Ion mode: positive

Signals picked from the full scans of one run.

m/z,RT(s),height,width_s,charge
141.923,1069,5.6e2,4,-
488.824,1069,4.8e2,2,-
568.669,1069,4.3e2,2,-
562.673,1069,3.5e2,3,-
445.797,1069,1.4e2,3,-
190.979,1069,7.1e2,2,-
102.508,1069,7.1e2,2,-
310.882,1069,4.9e2,2,-
103.508,1069,4.4e2,2,-
123.957,1069,4.2e2,2,-
184.987,1069,3.5e2,2,-
104.508,1069,3.5e2,2,-
139.990,1069,3.1e2,2,-
125.958,1069,3.1e2,2,-
107.962,1069,3.1e2,2,-
109.964,1069,2.5e2,2,-
312.889,1069,2.2e2,2,-
111.017,1070,8.1e2,3,-
180.952,1070,6.0e2,3,-
143.922,1070,4.4e2,3,-
184.949,1070,3.4e2,3,-
186.958,1070,4.0e2,11,-
172.956,1071,6.6e2,3,-
174.956,1071,4.2e2,3,-
144.984,1071,3.2e2,3,-
133.930,1071,1.7e2,3,-
300.895,1071,1.3e2,8,-
131.931,1071,3.8e2,4,-
158.005,1072,1.2e2,14,-
241.887,1072,1.7e2,6,-
285.859,1072,1.5e2,5,-
110.018,1073,4.1e2,14,-
182.980,1074,5.7e2,3,-
149.954,1074,3.5e2,11,-
299.892,1074,1.8e2,3,-
151.953,1074,2.3e2,10,-
153.954,1074,1.6e2,9,-
295.883,1075,1.9e2,10,-
303.883,1075,1.4e2,12,-
158.960,1076,6.8e2,18,-
182.984,1076,5.2e2,12,-
297.879,1076,1.2e2,5,-
130.967,1076,3.5e2,19,1
128.953,1076,2.7e2,18,-
299.893,1076,1.8e2,7,-
113.960,1077,8.3e2,29,-
154.990,1077,4.5e2,16,1
111.977,1077,2.1e2,20,-
408.787,1079,1.3e2,9,1
258.883,1079,3.2e2,9,-
141.955,1080,9.1e2,36,-
139.967,1080,1.4e2,14,-
287.888,1081,3.5e2,13,-
159.970,1081,1.6e2,18,-
142.964,1081,1.3e2,23,-
258.886,1083,3.0e2,10,-
363.793,1083,1.2e2,9,-
246.863,1085,2.9e2,17,-
111.971,1085,1.3e2,4,-
118.943,1119,1.2e2,50,-
